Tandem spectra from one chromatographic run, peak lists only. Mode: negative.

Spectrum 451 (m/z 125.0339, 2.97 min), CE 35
m/z | relative abundance
81.0330 | 1830
96.9586 | 4184
97.0279 | 1139
125.0341 | 9999

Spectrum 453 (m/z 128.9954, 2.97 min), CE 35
m/z | relative abundance
85.0647 | 9999
86.0235 | 3081
87.0435 | 5971
99.0074 | 7201

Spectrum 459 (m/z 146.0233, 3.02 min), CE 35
m/z | relative abundance
59.0123 | 1915
71.0489 | 1843
80.0124 | 1897
85.0278 | 2556
87.0073 | 4133
87.9975 | 4113
103.0207 | 9999

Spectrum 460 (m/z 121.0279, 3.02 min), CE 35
m/z | relative abundance
54.9312 | 132
67.9906 | 136
77.0381 | 312
93.0331 | 384
108.0202 | 241
121.0279 | 9999

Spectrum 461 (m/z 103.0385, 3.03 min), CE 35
m/z | relative abundance
57.0331 | 4887
59.0124 | 432
59.0487 | 118
59.9319 | 74
60.0076 | 433
65.9713 | 79
76.9903 | 91
84.0601 | 91
85.0279 | 319
93.0079 | 94
97.0684 | 79
101.0229 | 208
103.0385 | 9999

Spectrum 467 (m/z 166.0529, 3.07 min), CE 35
m/z | relative abundance
75.1078 | 624
81.0329 | 668
81.9516 | 9999
81.9596 | 1561
82.9590 | 844
96.0434 | 1616
124.0749 | 1442
125.0587 | 945
125.0954 | 681
150.9868 | 2593
164.1590 | 666

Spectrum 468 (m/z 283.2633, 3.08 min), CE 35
m/z | relative abundance
166.0529 | 61
283.2633 | 9999

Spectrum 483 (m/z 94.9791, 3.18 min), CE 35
m/z | relative abundance
76.9685 | 9999
94.9790 | 7709

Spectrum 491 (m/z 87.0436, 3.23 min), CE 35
m/z | relative abundance
50.0220 | 108
59.0124 | 335
59.9837 | 145
87.0437 | 9999

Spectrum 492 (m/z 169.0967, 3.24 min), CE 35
m/z | relative abundance
60.9775 | 361
71.0122 | 767
97.9626 | 348
107.0484 | 410
125.0593 | 1009
125.0956 | 984
142.1222 | 456
150.9874 | 1449
152.9687 | 363
169.0967 | 9999

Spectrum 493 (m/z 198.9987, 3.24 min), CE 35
m/z | relative abundance
58.9924 | 1997
68.9943 | 3034
81.0811 | 133
97.9996 | 337
111.0800 | 153
114.0546 | 541
115.0580 | 312
128.9552 | 180
128.9953 | 9999
130.9912 | 183
146.9860 | 1335
155.0704 | 210
155.1062 | 417
181.1332 | 1017

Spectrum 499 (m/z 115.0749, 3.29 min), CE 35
m/z | relative abundance
53.9388 | 323
59.0125 | 933
68.9942 | 787
71.0123 | 9999
71.0488 | 3713
72.0436 | 370
73.0326 | 311
87.0551 | 355
97.0278 | 1030
115.0749 | 6528

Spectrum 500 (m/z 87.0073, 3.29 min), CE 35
m/z | relative abundance
53.9261 | 267
59.0123 | 811
59.9840 | 402
67.0966 | 301
87.0073 | 9999

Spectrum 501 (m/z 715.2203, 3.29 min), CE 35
m/z | relative abundance
82.0157 | 216
83.0236 | 265
137.0705 | 1169
149.0703 | 454
175.0498 | 1269
189.0658 | 189
207.0587 | 201
227.1178 | 364
230.0926 | 280
244.1445 | 8676
270.0941 | 175
270.1239 | 9999
306.1239 | 199
339.1461 | 189

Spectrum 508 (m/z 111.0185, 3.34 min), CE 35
m/z | relative abundance
67.0174 | 171
68.0130 | 83
111.0185 | 9999

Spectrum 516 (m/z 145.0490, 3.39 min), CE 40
m/z | relative abundance
50.0789 | 3518
59.0123 | 9999
70.0277 | 4553
75.9745 | 3620
80.9904 | 3652
85.0279 | 5551
87.0072 | 7226
101.0591 | 5283

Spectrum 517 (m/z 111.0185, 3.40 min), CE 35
m/z | relative abundance
59.0672 | 545
68.0200 | 555
68.9942 | 9999
69.0330 | 1969
85.0272 | 662

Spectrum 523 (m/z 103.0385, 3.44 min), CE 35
m/z | relative abundance
57.0331 | 3745
59.0124 | 5229
59.0486 | 95
60.0076 | 474
85.0280 | 259
101.0230 | 236
103.0385 | 9999

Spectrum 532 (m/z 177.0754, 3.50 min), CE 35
m/z | relative abundance
60.0136 | 2365
65.9970 | 3225
79.9557 | 4433
80.9635 | 2820
93.0443 | 2927
108.0618 | 3278
121.0278 | 3054
135.0179 | 4118
136.0390 | 7055
148.9995 | 9999
158.9873 | 3623

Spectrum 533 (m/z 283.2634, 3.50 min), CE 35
m/z | relative abundance
166.0531 | 73
283.2634 | 9999

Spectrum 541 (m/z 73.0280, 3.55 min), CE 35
m/z | relative abundance
72.9915 | 94
73.0280 | 9999

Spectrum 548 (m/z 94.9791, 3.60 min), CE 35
m/z | relative abundance
76.9685 | 9999
77.9681 | 112
94.9791 | 7665

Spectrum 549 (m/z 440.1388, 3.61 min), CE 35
m/z | relative abundance
59.0124 | 1720
71.0123 | 2932
88.0391 | 1664
89.0229 | 9999
117.0178 | 4550
158.9952 | 1238
185.0819 | 1825
218.1033 | 1328
270.1228 | 1786

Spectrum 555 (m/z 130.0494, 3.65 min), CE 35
m/z | relative abundance
58.0285 | 717
85.0645 | 228
86.0235 | 165
87.0440 | 324
88.0149 | 175
88.0389 | 9999
88.0607 | 146
89.0423 | 254
92.9944 | 188
113.0600 | 108
130.0492 | 1221

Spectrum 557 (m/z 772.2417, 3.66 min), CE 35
m/z | relative abundance
100.0025 | 9999
149.0715 | 567
151.0870 | 582
157.0251 | 409
165.0660 | 383
169.0241 | 1662
170.0328 | 445
175.0507 | 536
194.0923 | 659
238.0818 | 898
244.1447 | 3300
266.1301 | 405
270.1241 | 4011
287.1516 | 600

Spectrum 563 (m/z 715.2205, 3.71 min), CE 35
m/z | relative abundance
82.0159 | 227
83.0236 | 247
104.0487 | 222
137.0705 | 1235
149.0706 | 557
175.0499 | 1221
189.0656 | 201
207.0589 | 187
227.1180 | 368
230.0927 | 358
244.1446 | 8471
270.1240 | 9999
306.1236 | 253
339.1454 | 260

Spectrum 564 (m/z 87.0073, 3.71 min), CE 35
m/z | relative abundance
54.0640 | 538
87.0073 | 9999

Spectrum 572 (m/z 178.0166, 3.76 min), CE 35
m/z | relative abundance
60.9916 | 100
68.0128 | 62
70.0283 | 1079
75.0071 | 62
79.9557 | 1040
80.9636 | 2517
94.9792 | 146
106.9793 | 1249
114.0544 | 109
121.9901 | 252
133.9904 | 189
148.9996 | 238
150.0216 | 1203
178.0165 | 9999

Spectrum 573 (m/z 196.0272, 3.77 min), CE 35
m/z | relative abundance
79.9556 | 678
80.9637 | 349
80.9731 | 104
88.0387 | 200
106.9793 | 712
115.0443 | 112
124.0058 | 4004
152.0009 | 3086
196.0272 | 9999

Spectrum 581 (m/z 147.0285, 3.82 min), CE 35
m/z | relative abundance
59.0123 | 7856
63.9611 | 2115
70.0280 | 2472
85.0280 | 6298
101.0590 | 3791
103.0582 | 2536
120.0652 | 5278
129.0183 | 3632
147.0280 | 9999

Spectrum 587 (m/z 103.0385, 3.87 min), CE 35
m/z | relative abundance
59.0124 | 9999
60.0158 | 109
103.0385 | 2365

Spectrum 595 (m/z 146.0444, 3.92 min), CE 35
m/z | relative abundance
85.0278 | 4158
87.0072 | 3013
101.0596 | 3462
102.0543 | 9993
146.0444 | 9999

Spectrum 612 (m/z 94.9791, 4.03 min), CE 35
m/z | relative abundance
62.9627 | 161
76.9685 | 9999
94.9790 | 7773

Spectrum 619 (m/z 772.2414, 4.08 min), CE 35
m/z | relative abundance
74.0233 | 567
97.0390 | 520
100.0024 | 9999
102.0367 | 600
151.0861 | 629
169.0240 | 1512
170.0320 | 620
175.0500 | 797
194.0923 | 453
238.0826 | 961
244.1445 | 3798
266.1292 | 436
270.1238 | 4445
287.1502 | 570

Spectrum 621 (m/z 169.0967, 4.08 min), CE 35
m/z | relative abundance
66.9157 | 273
71.0124 | 728
81.9516 | 320
82.0283 | 530
110.0226 | 322
125.0953 | 1649
140.0697 | 427
154.8486 | 338
169.0967 | 9999

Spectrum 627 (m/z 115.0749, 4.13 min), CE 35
m/z | relative abundance
59.0123 | 641
68.9943 | 1061
71.0123 | 9999
71.0487 | 1083
72.0440 | 370
74.0232 | 2986
97.8575 | 397
98.0232 | 649
115.0749 | 5600

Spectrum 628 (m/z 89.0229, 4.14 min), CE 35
m/z | relative abundance
71.0124 | 335
87.0071 | 262
89.0229 | 9999

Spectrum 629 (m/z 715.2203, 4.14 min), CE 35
m/z | relative abundance
82.0157 | 182
83.0235 | 278
104.0485 | 216
137.0704 | 1372
149.0705 | 543
175.0498 | 1251
189.0654 | 204
207.0586 | 246
227.1180 | 414
230.0924 | 365
244.1444 | 8832
270.1238 | 9999
306.1237 | 294
339.1457 | 284

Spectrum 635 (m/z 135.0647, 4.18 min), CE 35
m/z | relative abundance
55.0174 | 519
68.9968 | 106
69.0330 | 719
71.0123 | 715
85.0279 | 1677
87.0436 | 9999
87.0661 | 225
88.0466 | 229
90.9700 | 120
92.0238 | 551
103.0385 | 222
109.9405 | 842
135.0647 | 1446

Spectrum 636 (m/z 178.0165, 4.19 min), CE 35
m/z | relative abundance
60.9915 | 143
70.0283 | 1164
79.9557 | 862
80.9636 | 2578
94.9792 | 124
106.9792 | 1211
108.0108 | 78
114.0545 | 142
121.9900 | 264
133.9900 | 190
134.0342 | 96
149.0002 | 110
150.0215 | 1360
178.0164 | 9999

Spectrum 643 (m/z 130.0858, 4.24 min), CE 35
m/z | relative abundance
58.0284 | 81
87.0435 | 97
88.0388 | 363
130.0858 | 9999

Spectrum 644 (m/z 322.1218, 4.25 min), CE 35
m/z | relative abundance
82.0156 | 677
83.0234 | 543
126.9785 | 165
128.0526 | 250
137.0707 | 1278
149.0707 | 754
152.9542 | 142
159.0551 | 330
177.0655 | 431
181.9673 | 153
208.7675 | 144
217.1337 | 208
244.1445 | 9999
244.1703 | 372

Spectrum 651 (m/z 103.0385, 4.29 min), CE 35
m/z | relative abundance
57.0332 | 190
59.0124 | 9999
60.0076 | 183
73.0280 | 4775
103.0385 | 3498

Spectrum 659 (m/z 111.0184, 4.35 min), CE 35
m/z | relative abundance
52.3402 | 161
61.7659 | 179
79.5027 | 241
91.2437 | 292
111.0185 | 9999

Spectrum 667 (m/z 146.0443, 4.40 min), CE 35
m/z | relative abundance
58.0284 | 1635
59.0122 | 1658
61.9869 | 2388
72.9916 | 1679
74.0232 | 4096
74.0595 | 1269
84.0439 | 2583
85.0278 | 3890
87.0073 | 2376
97.0487 | 840
102.0543 | 9999
128.0325 | 943
140.8517 | 934
146.0436 | 9816

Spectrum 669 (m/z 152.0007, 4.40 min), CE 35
m/z | relative abundance
79.9558 | 1518
80.9637 | 539
88.0390 | 265
106.9792 | 1805
122.0355 | 86
152.0008 | 9999

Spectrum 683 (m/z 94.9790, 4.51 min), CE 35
m/z | relative abundance
76.9685 | 9999
79.9558 | 580
94.9791 | 9726

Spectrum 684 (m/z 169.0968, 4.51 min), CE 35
m/z | relative abundance
71.0123 | 655
89.1036 | 311
99.0434 | 444
125.0953 | 1727
142.1218 | 546
169.0968 | 9999

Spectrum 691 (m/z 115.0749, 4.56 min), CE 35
m/z | relative abundance
59.9840 | 723
68.9944 | 1517
71.0123 | 9999
71.0490 | 1484
72.0441 | 1549
74.0232 | 6108
115.0749 | 4968

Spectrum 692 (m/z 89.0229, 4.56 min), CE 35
m/z | relative abundance
71.0123 | 260
87.0071 | 187
89.0229 | 9999

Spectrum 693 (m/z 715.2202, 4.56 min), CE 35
m/z | relative abundance
82.0156 | 197
83.0235 | 264
104.0486 | 256
137.0704 | 1293
149.0705 | 565
173.0705 | 174
175.0497 | 1282
189.0656 | 219
227.1179 | 387
230.0922 | 309
244.1444 | 8329
270.1238 | 9999
306.1232 | 201
339.1452 | 271

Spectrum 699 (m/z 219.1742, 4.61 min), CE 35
m/z | relative abundance
101.0708 | 158
103.0769 | 58
128.0337 | 94
157.0752 | 74
202.0820 | 65
219.1743 | 9999

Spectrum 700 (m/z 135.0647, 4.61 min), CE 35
m/z | relative abundance
55.0174 | 603
63.9610 | 354
69.0331 | 868
71.0123 | 675
85.0279 | 1286
87.0436 | 9999
88.0470 | 319
90.9696 | 233
92.0238 | 2649
93.0274 | 186
103.0386 | 356
107.0486 | 376
109.9405 | 2459
135.0644 | 1348

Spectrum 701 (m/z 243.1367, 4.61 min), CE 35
m/z | relative abundance
59.0123 | 166
81.9946 | 153
82.0157 | 9999
105.0784 | 118
110.0229 | 116
111.0185 | 981
137.0246 | 135
137.0704 | 8070
137.0940 | 195
160.0439 | 123
179.7901 | 127

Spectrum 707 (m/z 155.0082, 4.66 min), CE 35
m/z | relative abundance
93.0330 | 227
110.9845 | 162
111.0185 | 9999
111.0492 | 106
112.0220 | 424
155.0083 | 153

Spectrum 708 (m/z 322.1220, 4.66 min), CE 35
m/z | relative abundance
82.0157 | 558
83.0235 | 743
98.0231 | 110
111.0913 | 222
128.0527 | 305
137.0705 | 1839
149.0707 | 613
159.0551 | 392
177.0660 | 451
189.0890 | 106
217.1342 | 276
244.0507 | 110
244.1446 | 9999
244.2494 | 103

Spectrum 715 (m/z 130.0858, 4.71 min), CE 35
m/z | relative abundance
130.0475 | 163
130.0857 | 9999
130.1201 | 65
130.1301 | 69

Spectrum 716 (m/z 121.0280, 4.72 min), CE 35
m/z | relative abundance
67.0608 | 109
82.0063 | 121
93.0330 | 1012
108.0201 | 218
121.0280 | 9999

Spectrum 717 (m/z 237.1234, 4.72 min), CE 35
m/z | relative abundance
51.0641 | 137
59.0123 | 172
61.9868 | 355
66.0590 | 151
79.9558 | 174
83.9405 | 143
120.1204 | 144
152.0007 | 592
166.0529 | 6303
193.1331 | 1588
237.1234 | 9999

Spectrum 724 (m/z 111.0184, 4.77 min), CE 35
m/z | relative abundance
67.0171 | 724
67.0286 | 1763
83.0121 | 961
108.9438 | 737
111.0185 | 9999

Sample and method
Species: Mus musculus
Mass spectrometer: Thermo Q Exactive Orbitrap
Genotype: Akita diabetic dam
Treatment: 13C-glucose infusion of dam for 3 hours
Material: fetal heart
Health: diabetic pregnancy (hyperglycemic)
Time: embryonic day 12
This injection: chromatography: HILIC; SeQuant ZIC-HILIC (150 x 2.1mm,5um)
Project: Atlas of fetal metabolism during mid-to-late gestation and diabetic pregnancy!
